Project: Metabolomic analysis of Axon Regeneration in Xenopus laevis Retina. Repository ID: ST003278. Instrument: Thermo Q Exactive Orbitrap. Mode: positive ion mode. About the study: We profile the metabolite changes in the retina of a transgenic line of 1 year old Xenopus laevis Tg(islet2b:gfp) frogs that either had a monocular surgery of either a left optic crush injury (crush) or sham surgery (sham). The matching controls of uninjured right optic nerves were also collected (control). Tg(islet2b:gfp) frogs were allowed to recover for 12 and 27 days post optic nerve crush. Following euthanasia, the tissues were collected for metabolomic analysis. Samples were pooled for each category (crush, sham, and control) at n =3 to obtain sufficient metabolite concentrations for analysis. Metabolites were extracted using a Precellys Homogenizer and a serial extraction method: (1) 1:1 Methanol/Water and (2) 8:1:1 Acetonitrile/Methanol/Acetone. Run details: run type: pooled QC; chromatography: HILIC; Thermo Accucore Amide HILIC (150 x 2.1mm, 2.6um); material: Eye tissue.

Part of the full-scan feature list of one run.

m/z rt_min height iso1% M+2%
340.356 2.21 4.1e4 - -
729.415 2.21 4.1e4 - -
625.389 2.21 4.1e4 - -
258.305 2.21 4.1e4 - -
219.094 2.21 4.0e4 - -
343.338 2.21 3.9e4 - -
212.200 2.21 3.9e4 - -
544.330 2.21 3.9e4 - -
632.382 2.21 3.8e4 - -
326.252 2.21 3.8e4 - -
321.291 2.21 3.7e4 - -
506.322 2.21 3.7e4 - -
328.319 2.21 3.7e4 - -
669.415 2.21 3.7e4 - -
588.356 2.21 3.7e4 - -
342.210 2.21 3.6e4 - -
298.185 2.21 3.4e4 - -
428.335 2.21 3.4e4 - -
315.307 2.21 3.3e4 - -
380.335 2.21 3.3e4 - -
659.350 2.21 3.3e4 - -
432.236 2.21 3.2e4 - -
505.339 2.21 3.1e4 - -
830.499 2.21 3.0e4 - -
276.268 2.21 3.0e4 - -
465.266 2.21 3.0e4 - -
239.148 2.25 4.3e5 10 -
198.097 2.25 2.8e5 - -
283.174 2.25 2.1e5 - -
173.078 2.25 1.9e5 - -
327.199 2.25 1.7e5 - -
233.077 2.25 1.5e5 - -
215.124 2.25 1.0e5 - -
301.074 2.25 8.4e4 - -
173.107 2.25 7.6e4 - -
277.076 2.25 6.5e4 - -
179.063 2.25 6.2e4 - -
146.980 2.25 6.0e4 - -
172.979 2.25 5.7e4 - -
140.068 2.25 5.6e4 - -
156.041 2.25 5.2e4 - -
123.055 2.25 5.0e4 - -
169.159 2.25 4.6e4 - -
206.101 2.25 4.3e4 - -
136.111 2.25 4.1e4 - -
333.328 2.25 4.1e4 - -
186.184 2.25 3.6e4 - -
136.061 2.29 3.4e4 - -
139.122 2.34 4.2e5 - -
118.122 2.34 3.9e5 - -
326.376 2.34 3.5e5 - -
118.086 2.34 3.3e5 - -
132.101 2.34 3.3e5 - -
133.075 2.34 3.3e5 - -
203.174 2.34 3.2e5 - -
111.091 2.34 2.9e5 - -
130.159 2.34 2.3e5 - -
321.129 2.34 2.3e5 - -
116.107 2.34 2.2e5 - -
273.166 2.34 2.2e5 - -
155.144 2.34 2.1e5 - -
97.076 2.34 2.1e5 - -
277.113 2.34 2.0e5 21 -
277.103 2.34 1.9e5 - -
91.054 2.34 1.8e5 - -
251.184 2.34 1.8e5 - -
90.977 2.34 1.7e5 - -
242.283 2.34 1.7e5 18 -
104.992 2.34 1.7e5 - -
144.981 2.34 1.5e5 - -
160.132 2.34 1.5e5 - -
342.335 2.34 1.3e5 - -
119.118 2.34 1.3e5 - -
374.340 2.34 1.3e5 27 -
597.337 2.34 1.3e5 - -
114.127 2.34 1.2e5 - -
312.288 2.34 1.2e5 - -
393.186 2.34 1.2e5 - -
270.278 2.34 1.2e5 - -
101.107 2.34 1.2e5 - -
153.138 2.34 1.1e5 - -
127.123 2.34 9.9e4 - -
291.215 2.34 9.6e4 - -
641.363 2.34 9.5e4 - -
94.065 2.34 9.0e4 - -
587.272 2.34 8.8e4 - -
105.104 2.34 8.4e4 - -
106.065 2.34 8.4e4 - -
129.138 2.34 8.2e4 - -
296.293 2.34 8.2e4 - -
108.081 2.34 8.2e4 - -
631.298 2.34 7.9e4 - -
675.324 2.34 7.5e4 - -
685.389 2.34 7.2e4 40 -
155.117 2.34 6.8e4 - -
359.221 2.34 6.8e4 - -
188.164 2.34 6.8e4 - -
368.350 2.34 6.6e4 - -
122.096 2.34 6.6e4 - -
91.053 2.34 6.4e4 - -
